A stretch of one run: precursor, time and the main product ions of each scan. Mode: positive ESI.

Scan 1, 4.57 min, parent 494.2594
Dominant, above 50% of base peak: 86.0920 110.0679 225.0978
Intermediate, 10-50%: 70.0598 90.0504 136.0730 152.0809 155.0789 166.0591 167.0915 179.0918 197.1036 207.1249 208.0718 226.0992 235.1198 240.1713 318.1448 372.1671 373.1755 424.7065
Minor, below 10%: 414.1787

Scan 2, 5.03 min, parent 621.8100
Dominant, above 50% of base peak: 540.0030 558.0165
Intermediate, 10-50%: 110.0706 137.0538 413.9807 455.9879 475.9825

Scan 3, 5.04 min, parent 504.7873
Dominant, above 50% of base peak: 84.0757 86.0918 129.0994 159.1107 173.1266
Intermediate, 10-50%: 72.0761 116.0680 120.0780 136.0731 155.1148 161.0921 171.0750 175.1170 187.1071 189.0853 201.1222 209.0918 216.1331 226.1184 244.1301 270.1428 321.1564

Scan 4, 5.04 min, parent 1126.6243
Dominant, above 50% of base peak: 1126.6211
Minor, below 10%: 384.1977 678.3931 685.3598

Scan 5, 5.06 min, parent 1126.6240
Dominant, above 50% of base peak: 1126.6167
Minor, below 10%: 1027.5597

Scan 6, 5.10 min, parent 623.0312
Dominant, above 50% of base peak: 540.0054 623.0334
Intermediate, 10-50%: 110.0668 120.0774 136.0772 159.0898 321.1667 331.9550 404.2225 413.9713 446.2655 455.9893 457.9853 475.9948 477.9963 558.0157

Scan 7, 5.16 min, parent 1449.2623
Dominant, above 50% of base peak: 729.3910 730.4008
Intermediate, 10-50%: 438.2358 535.2933 536.2805 614.3246 632.3398 731.3948 876.4747 877.4637
Minor, below 10%: 264.1729 361.2255 615.3249 633.3489 634.3563 876.4255

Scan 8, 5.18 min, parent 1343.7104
Dominant, above 50% of base peak: 729.3936
Intermediate, 10-50%: 438.2375 535.2868 614.3324 615.3253 632.3423 730.3993 876.4670 1006.5557 1016.0280 1016.5403
Minor, below 10%: 264.1713 439.2410 458.2334 474.2434 536.2878 633.3449 662.3706 702.3567 966.4946 1007.5499 1025.5237

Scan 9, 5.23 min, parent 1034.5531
Dominant, above 50% of base peak: 215.1380
Intermediate, 10-50%: 199.1792 342.2000 343.1629 456.2451 569.3303
Minor, below 10%: 86.0948 129.0979 209.0947 227.1740 230.0737 244.1265 326.1795 400.1791 411.2199 524.3074 529.2642 541.3389 585.3318 586.3197 799.4518 927.4877

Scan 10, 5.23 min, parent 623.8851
Dominant, above 50% of base peak: 622.0286
Intermediate, 10-50%: 540.0049
Minor, below 10%: 141.0986 187.1423 248.9750 415.9726 455.9954 477.9899 478.9933 558.0177

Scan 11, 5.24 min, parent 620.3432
Dominant, above 50% of base peak: 393.9744 540.0062 558.0156
Intermediate, 10-50%: 129.0997 209.0813 413.9718 475.9875 477.9889 611.3293

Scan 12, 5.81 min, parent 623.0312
Dominant, above 50% of base peak: 477.9863 540.0002 623.0345
Intermediate, 10-50%: 101.0656 137.0556 185.1681 253.1001 293.1411 393.9735 413.9787 455.9903 558.0135

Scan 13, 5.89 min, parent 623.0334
Dominant, above 50% of base peak: 477.9937 540.0073 623.0353
Intermediate, 10-50%: 110.0658 120.0773 367.1360 393.9673 413.9803 415.9750 475.9976

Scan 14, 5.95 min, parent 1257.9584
Dominant, above 50% of base peak: 401.2047
Intermediate, 10-50%: 213.0855 284.1250 302.1318 402.2072 502.2483 589.2768
Minor, below 10%: 86.0926 285.1279 383.1918 385.1663 493.2519 503.2561 549.7817 553.2537 655.8678 705.3947

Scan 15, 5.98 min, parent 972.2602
Dominant, above 50% of base peak: 302.1349
Intermediate, 10-50%: 86.0918 120.0784 136.0737 145.0948 159.0896 166.0616 166.0831 173.0904 185.0892 186.1208 209.1424 213.0858 237.1339 238.1329 253.1204 286.1782 303.1404 350.2193 451.2673 472.2552 672.8275

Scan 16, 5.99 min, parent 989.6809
Dominant, above 50% of base peak: 213.0876 237.1347 401.2052
Intermediate, 10-50%: 70.0610 84.0781 86.0927 120.0787 129.0981 159.0910 166.0588 185.0919 186.1212 209.1402 214.1196 220.1106 238.1401 251.1504 284.1261 350.2168 402.2065 451.2680 502.2555

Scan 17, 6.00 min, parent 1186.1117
Dominant, above 50% of base peak: 401.2057
Intermediate, 10-50%: 159.0892 213.0863 237.1331 284.1243 350.2176 385.1732 402.2089 451.2675 502.2531
Minor, below 10%: 86.0942 166.0610 220.1070 286.1765 314.1365 372.2085 380.1899 383.1996 452.2689 503.2540 553.2667 589.2857

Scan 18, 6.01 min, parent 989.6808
Dominant, above 50% of base peak: 213.0861 237.1335 284.1243 350.2215 401.2034
Intermediate, 10-50%: 70.0600 86.0895 110.0673 120.0777 129.0997 136.0736 159.0909 166.0585 183.1159 185.0911 220.1081 285.1295 383.1930 402.2117 451.2675 452.2714 502.2550

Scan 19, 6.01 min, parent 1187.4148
Dominant, above 50% of base peak: 401.2042
Intermediate, 10-50%: 213.0873 237.1347 284.1255 402.2076 502.2521
Minor, below 10%: 86.0914 159.0896 166.0605 189.1205 220.1048 251.1522 286.1775 314.1350 350.2196 365.1423 372.1977 383.1971 451.2659 503.2495 589.2820 874.4156

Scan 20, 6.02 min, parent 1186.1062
Dominant, above 50% of base peak: 401.2057
Intermediate, 10-50%: 213.0853 237.1330 284.1237 286.1758 350.2173 402.2077 502.2543
Minor, below 10%: 86.0928 129.1000 159.0900 166.0589 173.0906 185.0906 238.1393 285.1266 314.1361 385.1667 403.2064 451.2703 472.2552 553.2679

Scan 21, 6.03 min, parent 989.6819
Dominant, above 50% of base peak: 237.1356 401.2039
Intermediate, 10-50%: 84.0756 110.0695 120.0786 129.1005 136.0750 159.0903 166.0609 185.0913 186.1253 189.1216 213.0873 220.1116 251.1505 284.1245 350.2225 352.1992 383.1938 402.2125 451.2713 502.2520

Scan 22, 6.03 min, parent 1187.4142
Dominant, above 50% of base peak: 401.2040
Intermediate, 10-50%: 213.0868 237.1326 284.1245 402.2068 502.2550
Minor, below 10%: 129.0988 159.0889 173.0918 185.0907 286.1762 350.2224 351.2258 372.2062 383.1905 385.1792 403.2068 451.2664 472.2568 503.2553 553.2629 589.2846

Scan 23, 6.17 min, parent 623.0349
Dominant, above 50% of base peak: 540.0135 558.0179 623.0374
Intermediate, 10-50%: 123.0392 237.1163 393.9793 455.9836 475.9935 477.9672 477.9937

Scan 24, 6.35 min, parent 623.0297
Dominant, above 50% of base peak: 477.9839 540.0078 623.0286
Intermediate, 10-50%: 123.0384 179.1034 193.0863 309.1321 393.9759 415.9670 475.9971 478.9842 558.0236

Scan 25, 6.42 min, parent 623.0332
Dominant, above 50% of base peak: 540.0081 623.0297
Intermediate, 10-50%: 113.0533 181.0866 290.9217 393.9742 475.9987 477.9950 540.9994

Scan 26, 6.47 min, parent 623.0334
Dominant, above 50% of base peak: 540.0063 623.0330
Intermediate, 10-50%: 181.0816 321.1776 331.9520 455.9787

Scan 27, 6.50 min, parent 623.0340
Dominant, above 50% of base peak: 413.9791 455.9896 540.0101 558.0145 623.0351
Intermediate, 10-50%: 123.0387 165.0870 267.1159 289.9417 331.9674 393.9622 477.9862

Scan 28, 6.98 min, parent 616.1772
Dominant, above 50% of base peak: 557.1667 616.1763
Intermediate, 10-50%: 558.1677
Minor, below 10%: 121.1012 123.0390 181.0807 191.1082 209.0799 237.1068 249.0738 295.1177 498.1458 555.1701 556.1797 559.1725 614.1926

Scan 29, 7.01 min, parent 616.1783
Dominant, above 50% of base peak: 557.1649 616.1765
Intermediate, 10-50%: 558.1639
Minor, below 10%: 123.0410 179.1050 181.0832 197.0720 209.0774 233.1554 237.1107 311.1453 393.2246 498.1481 499.1522 543.1514 555.1653 556.1652 559.1696 560.1829 614.1799

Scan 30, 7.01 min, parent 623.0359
Dominant, above 50% of base peak: 123.0390 540.0050 623.0381
Intermediate, 10-50%: 191.0732 331.9586 393.9708 415.9775 455.9814 475.9973 477.9856 558.0229

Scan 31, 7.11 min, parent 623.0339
Dominant, above 50% of base peak: 477.9839 540.0049 623.0299
Intermediate, 10-50%: 123.0402 287.9519 293.1337 307.1519 413.9843 558.0153

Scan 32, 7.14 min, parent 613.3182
Dominant, above 50% of base peak: 557.1672
Intermediate, 10-50%: 558.1644
Minor, below 10%: 99.0457 121.0608 123.0402 221.1114 237.1141 251.1244 297.1296 311.1497 320.1493 498.1551 556.1710

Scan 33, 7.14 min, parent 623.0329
Dominant, above 50% of base peak: 540.0061 623.0342
Intermediate, 10-50%: 279.1209 323.1599 393.9704 455.9890 475.9957 558.0145

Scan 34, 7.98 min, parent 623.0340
Dominant, above 50% of base peak: 477.9942 540.0102 623.0290
Intermediate, 10-50%: 99.0406 123.0372 164.0794 165.0891 181.0798 193.0842 269.1313 311.1572 321.1314 323.1497 337.1325 415.9709 455.9833 475.9931 558.0137

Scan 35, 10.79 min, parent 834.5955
Dominant, above 50% of base peak: 184.0727
Intermediate, 10-50%: 123.0381 236.2381 264.2690 492.4757
Minor, below 10%: 124.9968 137.0548 146.9774 185.0711 193.0833 221.1140 224.1004 224.2357 237.2380 253.1051 265.2711 282.2759 353.1862 441.2084 462.4714 474.4689 493.4886

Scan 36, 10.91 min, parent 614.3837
Dominant, above 50% of base peak: 138.0529 264.2682
Intermediate, 10-50%: 123.0380 126.0516 168.0642 181.0807 186.0728 252.2688 265.2734 282.2799
Minor, below 10%: 137.0533 139.0559 197.0799 204.0882 209.0763 237.1092 253.2678 297.1255 313.1667 351.1807 353.1567 520.5109

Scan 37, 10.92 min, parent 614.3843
Dominant, above 50% of base peak: 138.0527 264.2685
Intermediate, 10-50%: 123.0395 168.0632 252.2701 265.2718 282.2809
Minor, below 10%: 126.0501 137.0557 144.0633 183.0616 186.0751 195.0979 197.0786 204.0863 235.1332 251.1252 255.1248 311.1833 366.1348 502.4984 520.5131

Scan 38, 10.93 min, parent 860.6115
Dominant, above 50% of base peak: 184.0721 262.2548
Intermediate, 10-50%: 123.0392 137.0542 250.2520 263.2577 518.4992
Minor, below 10%: 179.0644 185.0760 193.0837 209.0746 235.1319 237.1135 255.1277 264.2697 265.2694 271.1158 280.2656 427.2408 519.5093 520.5080 603.5391

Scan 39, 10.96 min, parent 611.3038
Dominant, above 50% of base peak: 138.0526 264.2683
Intermediate, 10-50%: 123.0378 126.0530 168.0633 181.0821 186.0716 252.2665 265.2741
Minor, below 10%: 96.0405 121.0592 137.0536 144.0653 179.0681 207.0969 209.0795 235.1252 251.1245 255.1217 282.2813 309.1608 367.1745

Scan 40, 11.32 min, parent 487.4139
Dominant, above 50% of base peak: 487.4133
Intermediate, 10-50%: 485.3949
Minor, below 10%: 83.0793 95.0817 111.0776 123.0394 163.0719 195.0992 197.0742 209.0761 221.1172 223.0951

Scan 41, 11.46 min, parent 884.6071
Dominant, above 50% of base peak: 884.6082
Minor, below 10%: 123.0395 181.0811 184.0713 193.0840 237.1089 251.1254 255.1234 265.1068 279.1237 283.0201 291.1598 305.9804 341.3068 351.1765 367.1876 411.1945 427.2336 453.2144 455.2280 499.2521 627.5428

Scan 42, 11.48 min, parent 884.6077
Dominant, above 50% of base peak: 884.6065
Intermediate, 10-50%: 184.0736
Minor, below 10%: 123.0386 138.0641 139.0686 165.0879 181.0826 207.0982 211.0927 223.0969 235.1282 253.1093 253.1459 279.1598 309.1670 363.2147 369.1981 379.1765 387.2023 481.2405 605.5382 627.5334

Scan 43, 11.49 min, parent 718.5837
Dominant, above 50% of base peak: 184.0722
Intermediate, 10-50%: 282.2811 300.2902 538.5226 539.5239
Minor, below 10%: 83.0806 123.0386 124.9976 137.0544 181.0806 185.0703 195.0980 239.1269 256.2654 264.2712 265.2520 301.2928 318.3001 361.2854 520.5151 556.5290 557.5393

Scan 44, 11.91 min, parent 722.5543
Dominant, above 50% of base peak: 184.0726
Intermediate, 10-50%: 361.2727 722.5548
Minor, below 10%: 86.0916 107.0796 123.0386 133.0985 137.0565 164.0045 185.0757 191.0645 197.0817 221.1155 237.1054 255.1178 266.2849 325.1623 337.2752 363.1800 381.1914 585.5223 720.5510

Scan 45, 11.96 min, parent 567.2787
Dominant, above 50% of base peak: 282.2797 310.3118
Intermediate, 10-50%: 123.0382 137.0529 179.0625 181.0850 193.0840 209.0775 237.1124 253.1060 265.1402 267.1215 281.2968 283.2856 293.1721 299.3072 309.1321 311.3173 325.1605 327.3382
Minor, below 10%: 121.0616 309.3286

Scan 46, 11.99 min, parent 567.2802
Dominant, above 50% of base peak: 282.2790 310.3114
Intermediate, 10-50%: 123.0386 195.0964 209.0784 253.1050 283.2824 299.3059 309.1346 309.3262 311.3152 313.1638 323.1479 325.1623 327.3386
Minor, below 10%: 137.0546 265.1038 267.1202 279.1205 281.3018 295.1500 321.1320

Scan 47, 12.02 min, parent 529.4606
Dominant, above 50% of base peak: 529.4616
Intermediate, 10-50%: 123.0383 137.0532 527.4460
Minor, below 10%: 95.0825 97.0616 109.0972 121.0615 139.0719 181.0833 193.0805 195.1038 196.1065 197.0757 209.0795 223.0940 255.1220 265.1083 265.1472 267.1165 279.1577 325.1690

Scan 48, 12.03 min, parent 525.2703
Dominant, above 50% of base peak: 123.0387 181.0823 209.0780 237.1106
Intermediate, 10-50%: 109.0962 137.0561 191.1027 193.0812 207.1003 221.1165 223.0960 251.1212 279.1226 281.1364 283.1168 295.1488 297.1331 307.1526 323.1525 522.5987 523.2824 523.5972

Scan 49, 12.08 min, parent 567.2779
Dominant, above 50% of base peak: 282.2803 310.3112
Intermediate, 10-50%: 121.0598 123.0387 137.0561 193.0806 197.0768 237.1115 267.1170 279.1204 281.2989 283.2831 293.1382 299.3047 309.3264 311.3164 323.1541 327.3404
Minor, below 10%: 163.0701 181.0841 195.0978 221.1140

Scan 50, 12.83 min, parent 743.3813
Dominant, above 50% of base peak: 184.0722
Intermediate, 10-50%: 123.0393 137.0547 181.0813 255.1175 329.1567 605.5484
Minor, below 10%: 153.0498 179.0697 179.1036 195.1020 209.0784 223.0970 237.1096 253.1050 267.1222 277.1775 311.1522 381.1899 385.1831 387.1977 409.1903

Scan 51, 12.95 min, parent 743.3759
Dominant, above 50% of base peak: 184.0728
Intermediate, 10-50%: 123.0391 137.0560 181.0817 193.0831 255.1205 325.1642 385.1833 399.2021 605.5509
Minor, below 10%: 165.0492 195.0971 223.0913 251.1279 253.1045 265.1386 267.1213 341.1587 343.1766 369.1941 387.1981 606.5483

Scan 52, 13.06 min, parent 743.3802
Dominant, above 50% of base peak: 184.0724
Intermediate, 10-50%: 123.0383 137.0548 181.0797 193.0845 197.0765 207.0980 211.0907 221.1158 237.1081 251.1255 253.1089 255.1198 267.1192 269.1389 313.1643 383.1725 385.1854 605.5484
Minor, below 10%: 195.0930 325.1594 381.1858

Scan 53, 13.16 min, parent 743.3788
Dominant, above 50% of base peak: 123.0385 184.0720
Intermediate, 10-50%: 137.0544 181.0842 183.0638 193.0823 195.0978 197.0753 209.0757 249.1452 251.1163 253.1061 253.1449 255.1187 267.1183 295.1513 307.1518 323.1476 381.1931 385.1878 387.2035 741.6425

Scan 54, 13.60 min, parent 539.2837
Dominant, above 50% of base peak: 282.2799
Intermediate, 10-50%: 123.0384 281.2961 283.2852 299.3070
Minor, below 10%: 121.0600 137.0560 181.0816 193.0823 195.0986 209.0762 221.1146 223.0917 237.1091 251.1256 265.1426 277.1410 293.1417 293.1760 295.1178 295.1536 537.2927

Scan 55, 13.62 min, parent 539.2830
Dominant, above 50% of base peak: 282.2811
Intermediate, 10-50%: 123.0382 181.0822 237.1074 281.2956 283.2839 299.3095
Minor, below 10%: 121.0614 137.0541 165.0479 179.0696 195.0974 197.0721 209.0767 221.1113 235.1274 267.1222 279.1207 293.1380 295.1543 300.3129 351.1803

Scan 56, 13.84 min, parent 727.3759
Dominant, above 50% of base peak: 685.4384
Intermediate, 10-50%: 123.0387 137.0548 181.0840 193.0834 209.0777 223.0962 253.1038 255.1202 309.1351 309.1634 329.1606 369.1869 385.1892 397.1873 686.4358
Minor, below 10%: 196.0713 235.1280 239.1276 323.1439 337.2746 379.1750

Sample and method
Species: Homo sapiens
MS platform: maXis
Study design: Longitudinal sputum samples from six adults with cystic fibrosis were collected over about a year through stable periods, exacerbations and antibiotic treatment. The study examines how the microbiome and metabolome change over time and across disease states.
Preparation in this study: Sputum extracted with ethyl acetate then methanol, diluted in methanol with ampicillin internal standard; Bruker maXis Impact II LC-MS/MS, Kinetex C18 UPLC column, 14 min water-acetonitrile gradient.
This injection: clinical group: cystic fibrosis; material: sputum; extract: ethyl acetate and methanol; method: Bruker maXis Impact II, C18 reversed-phase LC-MS/MS
Title: Longitudinal CF Sputum Samples
